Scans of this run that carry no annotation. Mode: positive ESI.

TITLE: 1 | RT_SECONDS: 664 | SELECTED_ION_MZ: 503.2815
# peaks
{90.9889, 10} / {120.0861, 11} /
{157.0422, 10} / {184.9002, 14} /
{185.0806, 18} / {186.9051, 10} /
{208.1060, 11} / {219.1747, 13} /
{230.9983, 15} / {233.1847, 12} /
{243.9452, 12} / {255.1263, 18} /
{255.2152, 10} / {270.8623, 19} /
{307.8244, 15} / {351.3553, 17} /
{386.7996, 11} / {388.1260, 13} /
{407.3038, 11} / {445.3379, 16} /
{455.3905, 13} / {457.2759, 34} /
{458.2688, 17} / {501.1869, 11} /
{501.3416, 14} / {501.3845, 15} /
{501.4317, 26} / {503.2817, 100}
END

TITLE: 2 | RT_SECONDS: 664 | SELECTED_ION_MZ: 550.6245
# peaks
{121.1164, 4} / {124.0986, 4} /
{263.1960, 12} / {312.1734, 6} /
{313.1802, 100} / {314.1799, 8} /
{550.6280, 11}
END

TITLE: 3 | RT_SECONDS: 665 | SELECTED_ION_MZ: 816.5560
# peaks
{117.0993, 17} / {125.0062, 15} /
{158.1330, 22} / {158.9690, 16} /
{184.0762, 34} / {186.1209, 18} /
{200.1210, 14} / {229.1445, 21} /
{284.8224, 14} / {291.8349, 23} /
{291.8723, 17} / {293.2017, 14} /
{316.2099, 16} / {335.7533, 14} /
{336.1286, 17} / {337.2922, 14} /
{346.1552, 15} / {350.9947, 17} /
{353.7934, 14} / {385.2577, 14} /
{554.3897, 24} / {581.9901, 20} /
{611.4337, 14} / {786.0038, 15} /
{814.5328, 33} / {814.9819, 17} /
{815.0154, 20} / {816.5589, 100}
END

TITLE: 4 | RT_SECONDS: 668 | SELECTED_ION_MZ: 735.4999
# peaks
{115.0861, 9} / {131.0716, 8} /
{131.0898, 9} / {158.9688, 9} /
{200.1236, 8} / {211.0963, 8} /
{212.0996, 10} / {221.0839, 22} /
{239.0942, 13} / {255.0896, 14} /
{369.2889, 9} / {401.7311, 9} /
{411.2696, 9} / {411.3704, 10} /
{428.9185, 8} / {435.2777, 8} /
{487.3493, 10} / {521.3924, 11} /
{675.6429, 9} / {689.4467, 13} /
{731.5258, 27} / {732.5290, 13} /
{732.9436, 13} / {733.4858, 45} /
{733.5822, 9} / {733.8372, 9} /
{733.9793, 24} / {735.4996, 100}
END

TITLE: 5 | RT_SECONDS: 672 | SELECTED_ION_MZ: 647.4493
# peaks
{99.0533, 7} / {123.0430, 6} /
{183.0723, 6} / {193.0553, 15} /
{193.0870, 6} / {211.0619, 29} /
{226.1220, 7} / {263.1333, 6} /
{286.1433, 21} / {286.1754, 6} /
{287.1413, 6} / {304.1645, 12} /
{305.1671, 7} / {322.1632, 9} /
{323.1850, 10} / {341.1886, 10} /
{350.1623, 14} / {415.2190, 7} /
{475.3051, 8} / {476.3044, 7} /
{490.3521, 7} / {493.4213, 7} /
{535.3188, 17} / {536.3382, 9} /
{587.4280, 16} / {589.4337, 7} /
{645.4838, 7} / {647.4493, 100}
END

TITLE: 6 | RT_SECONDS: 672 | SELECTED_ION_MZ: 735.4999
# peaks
{107.9734, 15} / {151.0825, 12} /
{155.0714, 11} / {168.0837, 14} /
{175.0795, 12} / {176.0883, 11} /
{193.0878, 16} / {198.8581, 11} /
{215.1218, 11} / {215.1623, 13} /
{226.9464, 11} / {239.0909, 19} /
{262.9785, 15} / {294.1323, 18} /
{353.2299, 15} / {392.2824, 14} /
{404.2984, 11} / {455.9740, 13} /
{465.2297, 18} / {508.2617, 14} /
{573.0869, 12} / {634.5605, 13} /
{673.4678, 17} / {731.5251, 32} /
{732.5372, 19} / {733.4091, 11} /
{733.4882, 38} / {735.4952, 100}
END

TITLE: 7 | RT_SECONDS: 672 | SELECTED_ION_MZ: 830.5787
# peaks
{87.0542, 17} / {101.1053, 16} /
{134.0241, 16} / {179.0736, 13} /
{203.1416, 17} / {216.9204, 14} /
{287.1581, 14} / {314.1144, 13} /
{331.2077, 13} / {332.1470, 13} /
{355.2202, 13} / {371.2448, 13} /
{400.2477, 12} / {415.2798, 14} /
{416.9261, 16} / {459.0992, 14} /
{465.3045, 14} / {466.2655, 14} /
{505.3261, 13} / {591.3611, 14} /
{624.9428, 12} / {770.5490, 16} /
{773.5936, 13} / {775.6186, 12} /
{823.5322, 13} / {824.5708, 14} /
{828.5551, 42} / {830.5762, 100}
END

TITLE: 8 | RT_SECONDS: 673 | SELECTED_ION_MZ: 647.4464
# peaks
{148.0556, 7} / {165.0592, 7} /
{190.1670, 7} / {193.0552, 19} /
{211.0644, 40} / {229.0739, 37} /
{230.0774, 15} / {261.1051, 7} /
{261.2368, 7} / {286.1438, 10} /
{304.1571, 18} / {312.0595, 7} /
{322.1614, 17} / {378.2252, 7} /
{434.2874, 14} / {462.2891, 8} /
{463.2923, 8} / {475.2944, 7} /
{490.3705, 11} / {492.3462, 7} /
{518.3503, 7} / {535.3203, 25} /
{535.4084, 7} / {536.3224, 8} /
{587.4302, 12} / {644.5627, 7} /
{645.4714, 7} / {647.4457, 100}
END

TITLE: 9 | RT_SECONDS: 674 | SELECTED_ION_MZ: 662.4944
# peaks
{106.9697, 11} / {158.9664, 10} /
{161.1568, 13} / {203.1269, 10} /
{226.9501, 15} / {298.9993, 11} /
{301.9142, 11} / {315.1819, 10} /
{336.1757, 10} / {338.1761, 14} /
{343.7848, 11} / {365.1979, 10} /
{401.1100, 12} / {411.3867, 14} /
{419.6691, 11} / {424.9839, 11} /
{427.1709, 19} / {441.2998, 13} /
{466.3108, 11} / {532.9780, 11} /
{550.3580, 26} / {575.2144, 10} /
{601.6423, 10} / {611.5712, 11} /
{625.2939, 13} / {659.4313, 13} /
{660.4810, 14} / {662.4952, 100}
END

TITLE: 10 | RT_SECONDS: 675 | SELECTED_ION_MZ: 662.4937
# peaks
{87.0511, 10} / {175.1368, 13} /
{206.0353, 11} / {244.9743, 13} /
{282.0565, 11} / {295.2062, 13} /
{324.8127, 11} / {325.2051, 11} /
{360.1440, 13} / {374.0755, 10} /
{387.2694, 10} / {389.1454, 11} /
{420.3098, 11} / {434.9585, 10} /
{438.2415, 13} / {439.2016, 10} /
{495.2611, 10} / {527.1243, 10} /
{538.0746, 10} / {550.3719, 17} /
{550.4536, 11} / {551.3198, 15} /
{551.3674, 13} / {601.3494, 10} /
{602.4390, 10} / {659.4649, 12} /
{660.5137, 10} / {662.4930, 100}
END

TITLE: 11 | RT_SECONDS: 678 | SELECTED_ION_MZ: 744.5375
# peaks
{87.0514, 11} / {105.0605, 11} /
{157.1277, 11} / {178.8928, 14} /
{189.0945, 11} / {204.9931, 11} /
{216.9215, 11} / {228.8142, 13} /
{229.1475, 13} / {239.1732, 11} /
{242.9461, 12} / {369.2673, 13} /
{380.2419, 11} / {408.2411, 11} /
{409.2820, 12} / {412.8488, 11} /
{438.2913, 10} / {487.0922, 11} /
{621.4196, 12} / {632.4630, 16} /
{635.4622, 11} / {666.5358, 12} /
{673.3170, 11} / {684.5931, 12} /
{705.0385, 13} / {714.9167, 11} /
{742.5220, 43} / {744.5375, 100}
END

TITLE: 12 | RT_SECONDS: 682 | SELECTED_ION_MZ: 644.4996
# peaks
{133.0888, 19} / {149.0625, 36} /
{153.0602, 18} / {193.0534, 37} /
{195.0647, 44} / {211.0616, 32} /
{213.0785, 100} / {214.0817, 22} /
{231.0929, 25} / {241.0668, 20} /
{275.1159, 22} / {315.1890, 18} /
{341.8158, 24} / {344.9874, 20} /
{363.1707, 25} / {379.2027, 18} /
{391.2817, 20} / {423.1963, 36} /
{477.3121, 18} / {535.3218, 20} /
{536.3171, 19} / {560.9535, 21} /
{589.4452, 23} / {596.5140, 19} /
{601.0378, 21} / {623.5057, 19} /
{640.9240, 19} / {644.4905, 42}
END

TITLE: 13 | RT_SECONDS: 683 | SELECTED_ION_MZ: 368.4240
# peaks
{109.1058, 7} / {141.0844, 4} /
{162.9989, 5} / {183.1927, 9} /
{184.1652, 5} / {198.0345, 5} /
{198.9948, 6} / {226.9919, 7} /
{233.7560, 4} / {253.1175, 8} /
{271.1669, 5} / {286.8338, 4} /
{308.0898, 3} / {324.3222, 21} /
{324.9935, 6} / {325.2121, 5} /
{325.3307, 12} / {349.2016, 8} /
{349.3204, 8} / {365.9501, 5} /
{366.1403, 5} / {366.3990, 5} /
{368.4218, 100}
END

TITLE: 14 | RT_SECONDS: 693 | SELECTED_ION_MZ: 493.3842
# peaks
{80.9548, 11} / {90.9813, 17} /
{104.9969, 13} / {122.9873, 11} /
{132.9853, 9} / {140.9048, 9} /
{150.1255, 9} / {162.0535, 8} /
{179.0700, 9} / {185.0995, 10} /
{185.8868, 10} / {188.9296, 9} /
{222.0592, 10} / {245.1108, 9} /
{269.1378, 27} / {291.1147, 12} /
{296.9878, 10} / {303.1375, 12} /
{309.1021, 17} / {313.1624, 9} /
{347.9690, 9} / {371.1740, 12} /
{381.2605, 84} / {381.9475, 13} /
{382.2607, 20} / {382.3205, 10} /
{408.8216, 8} / {493.3807, 100}
END

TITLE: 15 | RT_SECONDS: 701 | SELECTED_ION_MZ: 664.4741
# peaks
{133.0632, 31} / {135.0839, 29} /
{136.0931, 33} / {137.0664, 29} /
{153.0951, 33} / {181.1052, 30} /
{194.1314, 29} / {207.0690, 29} /
{222.9782, 29} / {225.0776, 40} /
{226.9559, 29} / {227.0961, 59} /
{284.8067, 31} / {393.9196, 34} /
{429.1192, 30} / {429.2875, 30} /
{435.3638, 30} / {446.3364, 39} /
{479.2418, 35} / {550.3414, 51} /
{564.4460, 29} / {595.3671, 37} /
{603.4614, 53} / {660.5033, 38} /
{661.4615, 51} / {661.4729, 52} /
{662.4690, 100} / {664.4810, 52}
END

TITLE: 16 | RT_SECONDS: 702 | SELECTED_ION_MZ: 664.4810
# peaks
{99.0925, 24} / {107.0930, 28} /
{143.8412, 21} / {179.0703, 24} /
{197.0870, 27} / {199.0986, 26} /
{225.0750, 65} / {226.0846, 33} /
{226.9619, 25} / {227.0923, 37} /
{228.0923, 22} / {262.1080, 22} /
{271.0098, 21} / {287.1841, 25} /
{294.9388, 21} / {306.1217, 21} /
{309.1026, 28} / {349.2388, 22} /
{385.1832, 25} / {448.6544, 24} /
{489.3311, 30} / {492.4442, 24} /
{535.3437, 22} / {552.3451, 26} /
{603.4463, 26} / {661.4611, 84} /
{662.4675, 66} / {664.4833, 100}
END

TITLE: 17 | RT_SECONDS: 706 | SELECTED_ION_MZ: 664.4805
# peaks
{160.0433, 53} / {172.9811, 57} /
{174.0206, 69} / {206.8960, 60} /
{208.9473, 66} / {216.9705, 56} /
{226.9739, 55} / {274.9312, 70} /
{340.1931, 58} / {341.1837, 53} /
{359.2052, 49} / {406.2780, 54} /
{422.2260, 50} / {437.2169, 56} /
{495.2627, 55} / {505.3735, 50} /
{531.0428, 50} / {549.3438, 72} /
{551.3336, 59} / {551.3645, 97} /
{551.4645, 52} / {656.4208, 51} /
{661.4142, 63} / {661.4666, 61} /
{661.5186, 88} / {662.4485, 79} /
{662.5026, 53} / {664.4836, 100}
END

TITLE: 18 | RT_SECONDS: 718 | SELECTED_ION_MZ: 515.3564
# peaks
{183.2177, 12} / {191.0678, 7} /
{193.1369, 11} / {242.2977, 13} /
{253.1534, 5} / {256.2708, 16} /
{286.9866, 9} / {290.2860, 7} /
{347.1815, 8} / {359.8286, 12} /
{363.1696, 7} / {371.0536, 7} /
{387.2397, 5} / {400.2480, 11} /
{408.7958, 6} / {426.7822, 12} /
{435.9766, 8} / {469.3399, 14} /
{470.3008, 11} / {512.5150, 7} /
{512.7175, 5} / {513.3996, 19} /
{513.4929, 9} / {515.3559, 100}
END

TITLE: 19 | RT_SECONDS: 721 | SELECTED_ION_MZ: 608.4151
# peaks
{67.8949, 5} / {87.0489, 5} /
{115.0878, 7} / {119.0947, 5} /
{150.0692, 7} / {162.9958, 5} /
{164.9302, 5} / {184.8937, 5} /
{233.1872, 5} / {255.2305, 4} /
{269.8582, 8} / {287.0584, 5} /
{308.2668, 5} / {310.3154, 8} /
{310.8373, 5} / {317.1033, 5} /
{328.3372, 5} / {382.3042, 5} /
{385.7360, 5} / {403.3649, 5} /
{416.9799, 5} / {441.9663, 5} /
{481.3148, 5} / {506.4761, 6} /
{517.4868, 6} / {532.3610, 5} /
{603.8945, 5} / {608.4171, 100}
END

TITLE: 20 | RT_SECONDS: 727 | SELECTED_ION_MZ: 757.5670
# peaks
{101.0690, 14} / {117.0962, 14} /
{158.9738, 18} / {193.0863, 12} /
{216.9177, 12} / {226.9525, 13} /
{247.1225, 15} / {286.9920, 13} /
{319.2105, 14} / {331.0309, 13} /
{339.8044, 12} / {346.0512, 16} /
{353.0306, 18} / {363.2665, 13} /
{371.0964, 12} / {374.2522, 19} /
{410.2823, 19} / {417.3020, 12} /
{427.8609, 12} / {431.2538, 12} /
{436.8549, 12} / {515.3710, 23} /
{531.0334, 13} / {646.4431, 13} /
{680.1559, 12} / {705.0674, 13} /
{726.9711, 15} / {757.5684, 100}
END

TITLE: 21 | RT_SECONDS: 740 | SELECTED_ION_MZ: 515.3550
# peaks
{107.9755, 12} / {119.0868, 12} /
{129.1336, 14} / {131.0448, 9} /
{133.0960, 14} / {150.1019, 9} /
{172.1175, 13} / {176.0699, 10} /
{199.1722, 12} / {213.0161, 11} /
{223.0982, 9} / {228.2402, 11} /
{230.9873, 11} / {233.1099, 11} /
{256.2654, 11} / {257.2655, 10} /
{283.2740, 10} / {284.2668, 11} /
{318.7927, 12} / {320.9863, 12} /
{333.8628, 11} / {454.1294, 10} /
{459.8065, 13} / {469.3164, 19} /
{469.3697, 11} / {470.3478, 9} /
{510.2759, 9} / {515.3524, 100}
END

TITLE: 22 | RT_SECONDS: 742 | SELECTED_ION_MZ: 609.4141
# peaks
{87.0528, 17} / {90.9869, 15} /
{96.0999, 8} / {135.0066, 9} /
{163.0012, 8} / {181.9515, 8} /
{195.1020, 9} / {200.9593, 8} /
{212.9715, 8} / {216.9232, 19} /
{217.0843, 10} / {218.9171, 9} /
{230.1590, 8} / {296.8952, 10} /
{309.3222, 10} / {369.2423, 8} /
{382.2271, 8} / {382.9464, 9} /
{399.1725, 9} / {453.3647, 12} /
{475.2858, 14} / {497.2012, 8} /
{566.5593, 8} / {566.9709, 10} /
{606.4922, 14} / {607.4227, 9} /
{607.5095, 9} / {609.4094, 100}
END

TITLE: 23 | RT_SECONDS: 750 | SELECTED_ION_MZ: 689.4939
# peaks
{53.0826, 10} / {117.0971, 11} /
{157.1521, 9} / {160.0383, 12} /
{176.0719, 10} / {194.1097, 11} /
{201.1260, 12} / {216.0580, 11} /
{216.9206, 24} / {218.9194, 9} /
{239.0598, 10} / {311.9189, 11} /
{337.1204, 11} / {345.1165, 10} /
{348.8378, 9} / {358.9492, 9} /
{386.8745, 9} / {389.9655, 9} /
{400.9945, 12} / {428.9598, 9} /
{450.1589, 9} / {479.8656, 9} /
{577.3725, 22} / {611.3055, 10} /
{612.9531, 9} / {685.1891, 12} /
{686.4314, 9} / {689.4913, 100}
END

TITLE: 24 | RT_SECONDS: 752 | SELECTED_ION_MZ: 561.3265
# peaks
{85.0458, 13} / {158.9722, 13} /
{176.0760, 12} / {190.9752, 12} /
{201.1163, 12} / {203.0633, 15} /
{217.0865, 14} / {226.9548, 14} /
{231.1002, 12} / {250.8824, 14} /
{254.9890, 13} / {272.9725, 13} /
{299.0565, 14} / {343.1796, 12} /
{347.1089, 12} / {371.1585, 12} /
{371.2389, 13} / {379.2017, 12} /
{400.1741, 12} / {494.9837, 12} /
{515.3184, 22} / {541.0157, 15} /
{558.4983, 12} / {558.5593, 14} /
{559.3789, 87} / {559.5212, 100} /
{559.5693, 21} / {561.3267, 93}
END

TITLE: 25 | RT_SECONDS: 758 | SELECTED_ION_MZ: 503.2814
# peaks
{82.9521, 16} / {96.9280, 11} /
{125.1150, 14} / {134.0213, 11} /
{158.9663, 15} / {184.1167, 12} /
{184.8993, 11} / {184.9835, 13} /
{196.8694, 12} / {199.0032, 14} /
{206.1609, 11} / {206.9080, 15} /
{208.9559, 14} / {210.0809, 12} /
{213.1140, 12} / {226.9530, 13} /
{242.2750, 11} / {252.9373, 12} /
{275.0795, 14} / {371.1639, 12} /
{399.2370, 13} / {417.2209, 11} /
{457.2739, 35} / {458.2766, 11} /
{501.2394, 11} / {501.3381, 16} /
{501.3781, 12} / {503.2762, 100}
END

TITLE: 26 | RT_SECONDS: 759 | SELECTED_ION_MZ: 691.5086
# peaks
{80.9550, 4} / {137.0830, 3} /
{150.9428, 3} / {161.1340, 4} /
{195.0646, 4} / {203.0730, 4} /
{206.1467, 5} / {216.9237, 6} /
{226.9521, 7} / {292.1676, 4} /
{331.8199, 4} / {333.8690, 4} /
{352.9113, 3} / {354.1410, 4} /
{357.9819, 4} / {443.1557, 3} /
{467.2454, 4} / {524.3122, 3} /
{545.1157, 3} / {577.3721, 8} /
{578.3710, 6} / {579.3801, 12} /
{580.3849, 11} / {587.0359, 4} /
{602.9056, 3} / {689.4554, 9} /
{689.4921, 18} / {691.5117, 100}
END

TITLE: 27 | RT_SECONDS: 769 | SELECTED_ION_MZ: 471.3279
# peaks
{89.0879, 14} / {101.0670, 13} /
{106.9593, 12} / {135.0126, 11} /
{135.1166, 11} / {176.0686, 14} /
{181.0708, 11} / {184.8943, 13} /
{191.0368, 10} / {198.8631, 13} /
{222.1158, 10} / {228.9247, 10} /
{231.9724, 10} / {235.0738, 9} /
{255.2536, 13} / {257.0989, 11} /
{320.1987, 10} / {330.9731, 16} /
{338.1723, 11} / {343.2099, 11} /
{351.2253, 18} / {387.1989, 11} /
{400.9824, 10} / {427.3267, 13} /
{428.2682, 11} / {469.3078, 10} /
{469.3815, 11} / {471.3289, 100}
END

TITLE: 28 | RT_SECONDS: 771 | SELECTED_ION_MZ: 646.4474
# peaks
{87.0567, 39} / {107.9710, 37} /
{108.0950, 36} / {117.0971, 35} /
{181.0842, 32} / {186.1279, 67} /
{200.1242, 100} / {206.1409, 38} /
{207.1439, 33} / {215.1485, 37} /
{222.1425, 31} / {234.9794, 40} /
{239.2769, 32} / {248.1705, 31} /
{285.2135, 32} / {302.2112, 42} /
{302.7090, 36} / {325.2266, 33} /
{396.9128, 34} / {409.2605, 32} /
{481.1858, 33} / {505.3363, 33} /
{509.1971, 32} / {563.3588, 32} /
{570.3805, 35} / {621.4170, 34} /
{643.0391, 35} / {644.5927, 37}
END

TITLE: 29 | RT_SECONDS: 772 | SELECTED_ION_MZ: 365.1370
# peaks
{75.0477, 73} / {80.9606, 78} /
{116.9749, 63} / {134.0218, 68} /
{135.0085, 68} / {135.0247, 32} /
{149.8099, 67} / {161.0236, 56} /
{161.0413, 81} / {163.0021, 70} /
{183.1935, 59} / {184.8983, 65} /
{196.8730, 71} / {203.1389, 53} /
{218.1147, 72} / {221.1342, 48} /
{250.7900, 63} / {293.1684, 61} /
{300.8765, 77} / {303.1945, 48} /
{305.1707, 78} / {305.3130, 78} /
{321.3000, 57} / {324.3286, 78} /
{349.3739, 100} / {363.1733, 48}
END

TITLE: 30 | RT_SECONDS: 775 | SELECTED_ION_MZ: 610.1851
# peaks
{148.9848, 20} / {149.0487, 22} /
{167.0589, 16} / {206.9005, 16} /
{221.0856, 16} / {222.0891, 19} /
{223.0839, 24} / {226.0425, 20} /
{239.0999, 61} / {266.9994, 22} /
{281.0537, 26} / {285.0105, 35} /
{286.0146, 27} / {299.0629, 27} /
{303.0168, 16} / {326.9652, 20} /
{327.9692, 21} / {344.9768, 14} /
{355.0705, 100} / {356.0721, 50} /
{357.0654, 32} / {400.9848, 29} /
{401.9884, 15} / {418.9942, 42} /
{477.2972, 16} / {489.0598, 15} /
{491.2470, 14} / {608.5388, 14}
END

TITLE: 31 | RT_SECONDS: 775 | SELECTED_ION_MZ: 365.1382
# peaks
{93.0945, 57} / {156.1401, 84} /
{162.9970, 93} / {179.1907, 67} /
{184.1687, 33} / {190.1100, 84} /
{226.9538, 100} / {227.8111, 72} /
{275.1762, 99} / {291.1536, 72} /
{296.1986, 52} / {297.1473, 84} /
{318.2926, 48} / {324.3394, 83} /
{347.1851, 67} / {363.1657, 55}
END

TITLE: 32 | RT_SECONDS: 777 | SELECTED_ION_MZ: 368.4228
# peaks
{90.9944, 5} / {93.0804, 6} /
{120.0184, 4} / {123.8970, 5} /
{124.0918, 7} / {147.0168, 4} /
{164.0865, 6} / {167.1638, 5} /
{170.9657, 5} / {176.0714, 6} /
{177.0143, 6} / {183.1873, 5} /
{184.8977, 6} / {217.8080, 5} /
{239.0549, 7} / {255.7644, 6} /
{271.7688, 5} / {296.8778, 5} /
{301.1779, 7} / {305.1617, 5} /
{321.8931, 4} / {324.3228, 24} /
{325.2148, 6} / {325.3298, 12} /
{327.2686, 7} / {348.3579, 4} /
{366.1811, 5} / {368.4224, 100}
END

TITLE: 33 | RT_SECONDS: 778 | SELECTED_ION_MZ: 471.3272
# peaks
{90.9830, 15} / {96.9317, 12} /
{112.0504, 13} / {135.0076, 12} /
{139.0820, 18} / {158.9684, 13} /
{162.9985, 12} / {198.9157, 10} /
{200.9591, 14} / {206.9373, 10} /
{213.0119, 16} / {217.0577, 14} /
{219.8841, 13} / {226.9733, 13} /
{248.9940, 13} / {255.1163, 11} /
{265.1152, 13} / {285.8038, 14} /
{337.1010, 12} / {343.2052, 11} /
{345.2779, 11} / {349.9774, 13} /
{371.1541, 11} / {401.0091, 13} /
{405.1717, 11} / {469.3106, 12} /
{469.3910, 26} / {471.3271, 100}
END

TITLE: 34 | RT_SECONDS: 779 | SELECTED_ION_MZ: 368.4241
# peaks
{96.9260, 4} / {114.8707, 5} /
{118.1338, 4} / {123.1218, 4} /
{140.9285, 4} / {177.0189, 5} /
{184.8995, 4} / {186.1314, 6} /
{224.0602, 5} / {225.0521, 3} /
{234.9729, 3} / {240.1414, 4} /
{268.2612, 5} / {268.8703, 3} /
{293.1295, 3} / {309.0044, 4} /
{310.3546, 4} / {310.8451, 3} /
{318.0322, 3} / {319.2741, 5} /
{324.3222, 15} / {324.3699, 4} /
{325.3314, 10} / {327.3338, 4} /
{327.3590, 4} / {352.2016, 5} /
{366.1893, 5} / {368.4214, 100}
END

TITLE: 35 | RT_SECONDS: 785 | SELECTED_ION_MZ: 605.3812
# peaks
{150.0676, 11} / {150.1382, 12} /
{218.9989, 9} / {242.2848, 8} /
{311.2388, 8} / {329.2222, 12} /
{331.1727, 8} / {369.2095, 16} /
{420.2686, 10} / {430.2089, 11} /
{475.3008, 10} / {495.8434, 12} /
{537.1078, 16} / {537.1724, 11} /
{537.2609, 13} / {537.3937, 100} /
{538.4007, 41} / {539.3969, 30} /
{539.4600, 8} / {540.3899, 13} /
{541.3500, 10} / {557.4148, 8} /
{559.3548, 10} / {563.0515, 12} /
{603.4104, 41} / {603.4991, 11} /
{603.5511, 12} / {605.3816, 12}
END

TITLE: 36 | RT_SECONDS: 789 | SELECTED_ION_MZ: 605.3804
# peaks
{139.0800, 6} / {156.9503, 5} /
{211.2118, 8} / {242.2905, 5} /
{262.2335, 5} / {284.8208, 8} /
{297.1561, 5} / {345.1497, 6} /
{348.1141, 7} / {351.9409, 6} /
{361.2387, 5} / {369.2774, 5} /
{372.1825, 4} / {458.7357, 6} /
{469.1830, 7} / {535.2977, 5} /
{535.4311, 7} / {536.8257, 5} /
{537.3903, 100} / {537.4627, 12} /
{537.5629, 5} / {537.6920, 5} /
{538.3970, 27} / {539.3975, 34} /
{540.4520, 6} / {603.4086, 20} /
{603.5694, 5} / {605.3812, 9}
END

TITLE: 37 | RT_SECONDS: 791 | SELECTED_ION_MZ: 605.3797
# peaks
{90.0623, 5} / {90.9851, 7} /
{124.0965, 6} / {143.0246, 5} /
{158.8911, 6} / {172.1064, 6} /
{178.0264, 6} / {216.9352, 7} /
{230.9833, 6} / {240.9617, 7} /
{251.0502, 5} / {265.0284, 6} /
{266.9801, 5} / {276.8877, 6} /
{295.2026, 4} / {336.3286, 5} /
{341.0073, 4} / {341.1432, 6} /
{429.2600, 5} / {444.8811, 5} /
{462.7634, 5} / {514.8959, 5} /
{537.3925, 100} / {538.3973, 32} /
{538.4756, 6} / {540.4378, 5} /
{591.3539, 6} / {603.4017, 15}
END

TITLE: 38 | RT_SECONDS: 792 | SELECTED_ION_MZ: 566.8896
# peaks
{90.9847, 9} / {124.9464, 14} /
{158.9665, 91} / {158.9983, 11} /
{159.9717, 12} / {163.0045, 11} /
{184.8922, 9} / {185.9884, 12} /
{226.1368, 10} / {226.9547, 100} /
{227.9569, 33} / {228.9524, 9} /
{239.0378, 13} / {282.2765, 22} /
{283.2805, 11} / {284.2985, 9} /
{284.8518, 8} / {294.9372, 14} /
{294.9606, 11} / {309.3307, 9} /
{310.3138, 15} / {311.3027, 12} /
{327.3280, 10} / {362.9276, 15} /
{371.1794, 12} / {382.9715, 14} /
{397.0762, 13} / {430.9104, 9}
END

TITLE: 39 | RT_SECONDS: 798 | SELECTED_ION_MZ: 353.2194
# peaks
{49.0404, 16} / {90.8659, 10} /
{118.9760, 11} / {124.0925, 21} /
{131.0695, 15} / {148.0910, 100} /
{149.0926, 10} / {152.0096, 13} /
{172.0884, 9} / {177.1129, 16} /
{181.0524, 10} / {185.0838, 10} /
{189.1214, 28} / {197.9953, 9} /
{200.9712, 12} / {204.8930, 11} /
{209.1257, 7} / {213.1143, 7} /
{215.1184, 10} / {230.1439, 40} /
{230.1899, 14} / {231.1202, 12} /
{244.9310, 10} / {254.1329, 13} /
{255.1254, 11} / {271.1641, 10} /
{272.1601, 10} / {284.8112, 7}
END

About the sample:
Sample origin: Mus musculus
Mass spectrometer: maXis
Extract: ethanol-water (9:1)
Method: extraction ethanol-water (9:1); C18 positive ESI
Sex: female
Genotype: germ free
Health: healthy
Project: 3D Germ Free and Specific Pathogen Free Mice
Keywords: mouse
Repository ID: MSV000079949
